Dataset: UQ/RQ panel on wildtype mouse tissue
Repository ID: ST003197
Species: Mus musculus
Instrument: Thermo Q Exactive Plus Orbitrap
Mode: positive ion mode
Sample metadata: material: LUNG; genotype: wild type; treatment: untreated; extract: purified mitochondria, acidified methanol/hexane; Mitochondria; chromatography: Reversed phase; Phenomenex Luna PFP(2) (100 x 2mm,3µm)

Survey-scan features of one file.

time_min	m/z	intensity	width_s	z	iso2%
9.66	727.462	2.0e4	32	-	-
9.67	682.485	2.1e4	14	-	-
9.67	629.503	1.8e4	2	1	-
9.67	762.562	1.4e4	6	-	-
9.67	886.702	1.4e4	5	-	-
9.67	673.528	1.6e4	1	-	-
9.68	701.401	2.5e4	2	-	-
9.68	732.553	2.1e4	3	-	-
9.68	911.690	1.6e4	2	-	-
9.68	643.521	1.5e4	9	-	-
9.68	616.587	4.5e4	76	-	-
9.68	894.712	2.4e4	3	-	-
9.68	863.624	1.5e4	3	-	-
9.68	605.416	1.4e4	4	-	-
9.68	751.530	1.7e4	1	-	-
9.69	689.531	1.5e4	1	-	-
9.69	660.493	2.5e4	52	-	-
9.69	796.526	2.5e4	2	-	-
9.69	635.473	2.1e4	1	-	-
9.69	645.506	1.8e4	5	-	-
9.69	601.462	1.7e4	1	-	-
9.69	733.548	1.5e4	4	-	-
9.69	791.560	1.4e4	3	-	-
9.70	723.509	2.9e4	162	-	-
9.70	740.460	2.6e4	1	-	-
9.70	704.518	2.1e4	8	-	-
9.70	745.431	1.9e4	1	-	-
9.70	606.363	1.9e4	1	-	-
9.70	683.430	1.8e4	1	-	-
9.70	639.414	1.5e4	2	-	-
9.70	766.528	4.6e4	97	1	-
9.70	652.415	4.5e4	1	1	-
9.70	613.343	3.8e4	1	1	-
9.70	696.436	3.4e4	1	1	-
9.70	828.518	1.9e4	1	-	-
9.70	689.521	1.5e4	1	-	-
9.70	701.403	2.9e4	1	-	-
9.70	817.466	1.4e4	2	-	-
9.70	685.394	5.8e4	3	-	-
9.70	854.586	2.9e4	1	-	-
9.70	897.745	2.5e4	1	-	-
9.70	687.432	2.1e4	1	-	-
9.70	867.697	2.0e4	1	1	-
9.70	649.443	1.9e4	5	-	-
9.70	643.909	1.4e4	1	-	-
9.70	693.463	1.4e4	2	-	-
9.71	792.555	4.4e4	1	-	-
9.71	774.554	2.3e4	2	-	-
9.71	739.512	2.0e4	1	-	-
9.71	898.589	1.7e4	1	-	-
9.71	808.592	1.6e4	1	-	-
9.71	848.638	1.5e4	2	-	-
9.71	923.745	1.4e4	1	-	-
9.71	768.556	4.6e4	1	1	-
9.71	765.515	2.9e4	2	-	-
9.71	783.570	2.1e4	1	-	-
9.71	880.614	1.8e4	2	-	-
9.71	836.622	4.7e4	2	1	-
9.71	770.566	4.1e4	1	-	-
9.71	845.695	3.6e4	1	-	-
9.71	812.630	3.5e4	3	-	-
9.71	763.603	2.6e4	2	-	-
9.71	688.722	2.6e4	1	-	-
9.71	937.530	2.4e4	4	-	-
9.71	784.589	2.4e4	1	-	-
9.71	955.801	2.2e4	1	-	-
9.71	606.793	2.2e4	2	-	-
9.71	730.566	2.0e4	4	-	-
9.71	891.527	1.6e4	2	-	-
9.71	921.542	1.4e4	1	-	-
9.71	678.695	2.8e4	2	-	-
9.71	871.721	2.8e4	3	1	-
9.71	793.579	2.7e4	2	-	-
9.71	649.673	2.5e4	2	-	-
9.71	696.654	2.2e4	2	-	-
9.71	614.718	2.1e4	2	-	-
9.71	952.793	2.0e4	2	-	-
9.71	729.683	1.6e4	2	-	-
9.71	760.455	1.5e4	3	-	-
9.71	889.518	1.4e4	1	-	-
9.71	660.697	1.4e4	1	-	-
9.71	822.607	1.4e4	1	-	-
9.71	775.564	1.4e4	1	-	-
9.72	679.697	3.9e4	2	-	-
9.72	949.564	3.9e4	4	-	-
9.72	612.718	3.7e4	2	-	-
9.72	744.553	3.3e4	1	-	-
9.72	676.689	2.5e4	2	-	-
9.72	635.772	2.2e4	2	-	-
9.72	723.502	1.7e4	1	-	-
9.72	927.539	1.5e4	3	-	-
9.72	653.689	1.5e4	2	-	-
9.72	913.520	1.4e4	1	-	-
9.72	756.579	1.4e4	2	-	-
9.72	619.690	1.4e4	1	-	-
9.72	632.777	5.9e4	2	1	32
9.72	631.781	5.0e4	2	-	-
9.72	622.748	4.7e4	2	-	-
9.72	613.719	3.2e4	2	-	-
9.72	647.676	3.2e4	2	-	-
9.72	680.694	3.2e4	2	-	-
9.72	689.739	3.0e4	1	-	-
9.72	688.734	2.3e4	2	-	-
9.72	620.761	2.2e4	2	-	-
9.72	657.699	2.2e4	2	-	-
9.72	848.625	2.2e4	4	-	-
9.72	636.772	2.1e4	2	-	-
9.72	951.550	2.1e4	1	1	-
9.72	707.682	2.1e4	2	-	-
9.72	659.700	2.0e4	2	-	-
9.72	757.703	1.8e4	1	-	-
9.72	675.684	1.8e4	1	-	-
9.72	615.718	1.7e4	2	-	-
9.72	842.671	1.7e4	2	-	-
9.72	854.571	1.7e4	1	-	-
9.72	692.920	1.5e4	2	-	-
9.72	646.670	1.4e4	2	-	-
9.72	687.725	1.4e4	1	-	-
9.72	901.563	1.4e4	2	-	-
9.72	621.752	4.6e4	2	-	-
9.72	623.744	4.6e4	2	-	-
9.72	648.671	3.9e4	2	-	-
9.72	611.715	3.5e4	1	-	-
9.72	630.789	3.0e4	2	-	-
9.72	624.734	2.9e4	2	-	-
9.72	820.594	2.4e4	4	-	-
9.72	681.689	2.4e4	2	-	-
9.72	697.666	2.3e4	2	-	-
9.72	726.686	2.1e4	1	-	-
9.72	669.657	2.1e4	1	-	-
9.72	658.699	2.1e4	2	-	-
9.72	719.682	1.9e4	1	-	-
9.72	662.723	1.8e4	2	-	-
9.72	716.666	1.8e4	1	-	-
9.72	715.665	1.7e4	2	-	-
9.72	663.339	1.6e4	2	-	-
9.72	839.646	1.5e4	1	-	-
9.72	607.780	1.5e4	1	-	-
9.72	801.610	1.5e4	1	-	-
9.72	842.659	1.4e4	1	-	-
9.72	936.547	1.4e4	2	-	-
9.72	699.758	2.5e4	1	-	-
9.72	938.526	2.4e4	2	-	-
9.72	610.718	2.2e4	1	-	-
9.72	682.692	2.0e4	2	-	-
9.72	808.580	2.0e4	4	-	-
9.72	657.990	2.0e4	2	1	-
9.72	833.608	1.9e4	2	-	-
9.72	922.537	1.8e4	1	-	-
9.72	895.712	1.7e4	1	-	-
9.72	663.711	1.7e4	1	-	-
9.72	829.629	1.7e4	2	-	-
9.72	764.648	1.6e4	1	-	-
9.72	720.693	1.5e4	2	-	-
9.72	765.648	1.5e4	1	-	-
9.72	747.689	1.5e4	2	-	-
9.72	782.438	1.4e4	5	-	-
9.73	690.731	3.3e4	2	-	-
9.73	691.739	2.6e4	1	-	-
9.73	814.651	2.5e4	1	-	-
9.73	661.723	2.3e4	1	-	-
9.73	627.774	2.2e4	1	-	-
9.73	692.721	2.1e4	2	-	-
9.73	700.773	1.9e4	1	-	-
9.73	889.539	1.7e4	1	-	-
9.73	604.778	1.6e4	2	-	-
9.73	864.634	1.6e4	1	-	-
9.73	731.430	1.5e4	2	-	-
9.73	709.689	1.5e4	1	-	-
9.73	705.709	1.5e4	2	-	-
9.73	617.796	1.4e4	1	-	-
9.73	693.711	1.4e4	2	-	-
9.73	950.567	2.8e4	2	1	-
9.73	783.586	1.6e4	2	-	-
9.73	828.633	1.5e4	1	-	-
9.73	946.561	3.5e4	2	-	-
9.73	936.533	2.1e4	2	-	-
9.73	832.612	1.8e4	2	-	-
9.73	962.561	1.7e4	5	-	-
9.73	665.679	1.7e4	1	-	-
9.73	874.727	1.6e4	1	-	-
9.73	795.586	1.6e4	3	-	-
9.73	947.564	6.1e4	5	1	-
9.73	964.562	2.4e4	3	-	-
9.73	619.772	2.1e4	2	-	-
9.73	603.776	1.6e4	2	-	-
9.73	860.620	1.4e4	1	-	-
9.74	939.551	1.6e4	3	-	-
9.74	670.765	1.4e4	1	-	-
9.74	732.417	1.8e4	4	1	-
9.74	830.676	1.8e4	3	-	-
9.74	821.603	1.6e4	1	-	-
9.74	847.624	1.6e4	3	-	-
9.74	946.565	3.9e4	2	-	-
9.74	938.536	1.7e4	2	-	-
9.75	954.792	3.9e4	6	-	-
9.75	946.553	3.8e4	2	-	-
9.75	847.476	2.4e4	3	1	-
9.75	751.544	3.3e4	5	-	-
9.75	955.796	2.4e4	5	-	-
9.75	963.563	2.2e4	4	-	-
9.75	952.776	2.2e4	4	-	-
9.75	644.497	1.6e4	3	-	-
9.75	774.547	1.6e4	2	-	-
9.75	884.755	1.6e4	4	-	-
9.75	797.595	1.5e4	2	-	-
9.75	903.526	1.4e4	1	-	-
9.76	770.568	5.6e4	6	-	-
9.76	744.554	4.8e4	5	1	-
9.76	748.522	4.3e4	5	-	-
9.76	782.579	3.2e4	4	-	-
9.76	943.479	2.7e4	3	-	-
9.76	784.586	2.6e4	7	-	-
9.76	893.453	2.0e4	1	-	-
9.76	797.586	1.9e4	5	-	-
9.76	736.574	1.9e4	4	-	-
9.76	692.526	1.8e4	1	-	-
9.76	978.788	1.4e4	6	-	-
9.76	926.763	5.7e4	7	1	-
9.76	738.508	5.7e4	6	1	-
9.76	944.475	4.4e4	3	-	-
9.76	794.566	3.0e4	5	-	-
9.76	914.764	2.0e4	6	-	-
9.76	846.472	1.5e4	3	-	-
9.76	728.559	5.6e4	9	1	-
9.76	779.574	5.4e4	8	1	-
9.76	870.707	5.1e4	8	1	30
9.76	759.582	2.6e4	3	-	-
9.76	726.536	2.5e4	4	-	-
9.76	847.633	1.6e4	8	-	-
9.76	768.554	5.5e4	7	1	-
9.76	793.554	2.4e4	4	-	-
9.76	772.526	2.2e4	4	-	-
9.76	928.584	2.1e4	5	1	-
9.77	886.767	3.1e4	4	1	-
9.77	651.535	2.7e4	6	-	-
9.77	771.578	2.5e4	4	-	-
9.77	814.678	1.9e4	5	-	-
9.77	814.552	1.9e4	1	-	-
9.77	893.468	1.5e4	3	-	-
9.77	945.481	3.3e4	4	-	-
9.77	749.526	3.0e4	10	-	-
9.77	730.558	2.6e4	7	-	-
9.77	807.577	2.5e4	6	-	-
9.77	746.575	2.1e4	3	-	-
9.77	813.695	3.6e4	11	1	-
9.77	714.507	1.7e4	7	1	-
9.77	890.638	4.5e4	14	-	-
9.77	796.580	3.4e4	7	-	-
9.77	816.714	2.6e4	1	-	-
9.77	759.567	2.3e4	5	-	-
9.77	910.530	1.5e4	1	-	-
9.78	606.554	4.6e4	15	-	-
9.78	943.490	2.5e4	6	-	-
9.78	841.577	2.4e4	16	-	-
9.78	925.511	1.8e4	7	-	-
9.79	846.632	3.0e4	8	-	-
9.79	892.654	2.5e4	6	1	-
9.79	874.715	1.9e4	3	-	-
9.79	766.537	2.8e4	5	-	-
9.79	720.557	2.0e4	12	-	-
9.79	652.539	1.4e4	8	-	-
9.79	816.687	2.2e4	1	-	-
9.79	704.541	1.9e4	10	-	-
9.79	891.643	3.0e4	7	-	-
9.79	889.583	1.9e4	11	-	-
9.79	771.583	1.9e4	2	-	-
9.79	736.582	1.6e4	5	-	-
9.80	813.536	2.6e4	7	-	-
9.80	838.544	3.7e4	10	-	-
9.80	756.565	1.6e4	2	-	-
9.80	630.550	1.5e4	7	-	-
9.80	926.511	1.4e4	6	-	-
9.80	816.715	2.3e4	15	-	-
9.80	814.537	2.3e4	23	-	-
9.80	906.627	2.2e4	5	-	-
9.81	746.585	1.7e4	3	-	-
9.81	675.497	2.1e4	10	-	-
9.81	616.188	1.9e4	3	1	-
9.81	910.557	1.5e4	1	-	-
9.81	839.562	1.4e4	9	-	-
9.82	780.574	2.2e4	3	-	-
9.83	910.546	1.5e4	2	1	-
9.84	941.486	3.9e4	12	1	-
9.84	944.557	1.8e4	1	-	-
9.84	759.571	1.6e4	24	-	-
9.84	844.471	1.7e4	8	-	-
9.87	892.659	2.0e4	36	-	-
9.87	944.527	1.4e4	2	-	-
9.87	793.565	1.4e4	2	-	-
9.89	910.550	1.6e4	4	-	-
9.90	813.549	2.0e4	2	-	-
9.90	789.645	2.6e4	2	-	-
9.91	846.617	1.9e4	2	-	-
9.91	780.568	1.9e4	3	1	-
9.91	929.775	1.6e4	25	-	-
9.92	789.619	2.5e4	2	-	-
9.92	846.631	2.3e4	3	-	-
9.92	794.567	1.4e4	2	-	-
9.93	780.569	1.9e4	30	-	-
9.96	813.693	2.3e4	4	-	-
9.96	844.675	3.6e4	7	-	-
9.97	789.643	2.8e4	7	-	-
9.97	779.576	1.8e4	7	-	-
10.00	708.498	1.4e4	9	-	-
10.00	889.578	1.7e4	57	-	-
10.01	808.588	1.9e4	6	-	-
10.01	697.478	1.6e4	5	-	-
10.01	858.510	1.8e4	4	-	-
10.01	885.548	1.4e4	4	-	-
10.02	812.527	5.9e4	22	1	-
10.02	932.522	1.4e4	2	-	-
10.02	782.562	2.9e4	10	-	-
10.03	931.524	2.5e4	3	-	-
10.03	856.594	1.9e4	5	-	-
10.03	756.554	2.1e4	7	1	-
10.03	786.492	2.1e4	3	-	-
10.03	834.252	1.4e4	2	-	-
10.03	859.531	1.5e4	5	-	-
10.04	910.548	4.2e4	5	1	-
10.04	619.310	1.4e4	2	-	-
10.05	680.495	1.7e4	1	-	-
10.05	856.581	1.7e4	3	-	-
10.05	906.608	2.8e4	55	-	-
10.05	844.695	2.7e4	4	-	-
10.06	880.605	1.5e4	7	-	-
10.07	925.518	1.4e4	4	1	-
10.08	723.512	2.2e4	44	-	-
10.10	793.563	1.4e4	8	-	-
10.11	794.567	1.4e4	1	-	-
10.13	720.557	2.0e4	57	-	-
10.13	794.575	1.4e4	26	-	-
10.14	779.578	1.9e4	32	-	-
10.15	844.675	3.4e4	5	-	-
10.15	814.700	1.5e4	7	-	-
10.17	703.555	1.7e4	2	-	-
10.18	793.557	1.5e4	2	-	-
10.18	880.607	1.4e4	8	-	-
10.19	844.694	3.5e4	5	-	-
10.20	736.574	1.5e4	13	-	-
10.20	872.625	1.4e4	3	-	-
10.20	770.574	2.0e4	31	-	-
10.21	744.559	1.9e4	43	-	-
10.23	812.523	3.6e4	5	-	-
10.24	838.540	1.8e4	16	-	-
10.25	844.674	3.4e4	1	-	-
10.26	814.536	1.4e4	5	-	-
10.27	845.697	2.0e4	47	-	-
10.27	814.700	1.6e4	10	-	-
10.27	844.694	3.7e4	2	-	-
10.28	736.573	1.4e4	4	-	-
10.29	753.561	2.0e4	34	-	-
10.32	759.577	1.4e4	1	-	-
10.32	703.556	1.9e4	12	-	-
10.32	736.571	1.4e4	3	-	-
10.33	890.640	2.0e4	15	-	-
10.34	813.538	1.8e4	14	-	-
10.34	808.580	1.4e4	20	-	-
10.35	793.555	1.5e4	1	-	-
10.36	746.576	2.0e4	8	-	-
10.36	814.541	1.6e4	2	-	-
10.37	844.695	3.5e4	7	-	-
10.39	793.557	1.5e4	1	-	-
10.40	834.249	1.7e4	29	-	-
10.40	880.603	1.6e4	27	-	-
10.41	725.526	1.7e4	7	-	-
10.42	813.691	2.7e4	36	-	-
10.42	759.568	1.6e4	20	-	-
10.43	780.570	1.8e4	6	-	-
10.43	736.574	1.4e4	11	-	-
10.44	872.625	1.4e4	5	-	-
10.45	889.583	1.4e4	2	-	-
10.46	844.695	3.4e4	1	-	-
10.50	902.750	1.5e4	26	-	-
10.53	844.695	3.4e4	10	-	-
10.53	780.572	1.8e4	3	1	-
10.54	814.700	1.5e4	12	-	-
10.55	812.544	2.8e4	4	-	-
10.56	890.640	1.4e4	7	-	-
10.57	844.674	2.8e4	2	-	-
10.61	812.522	3.4e4	7	-	-
10.63	813.542	1.8e4	10	-	-
10.63	690.508	3.0e4	44	-	-
10.64	779.577	1.4e4	25	-	-
10.65	703.565	2.4e4	16	-	-
10.65	730.559	1.4e4	14	-	-
10.66	759.571	1.6e4	13	-	-
10.67	681.486	1.7e4	36	-	-
10.67	844.694	3.3e4	5	-	-
10.67	812.545	2.7e4	3	-	-
10.67	813.690	2.5e4	2	-	-
10.67	691.510	1.4e4	35	-	-
10.68	834.246	1.7e4	5	-	-
10.68	716.533	2.1e4	8	-	-
10.68	780.569	2.1e4	11	-	-
10.71	813.544	1.6e4	4	-	-
10.71	844.674	3.0e4	1	-	-
10.72	814.699	1.4e4	3	-	-
10.74	780.573	1.6e4	1	-	-
10.75	844.673	3.0e4	1	-	-
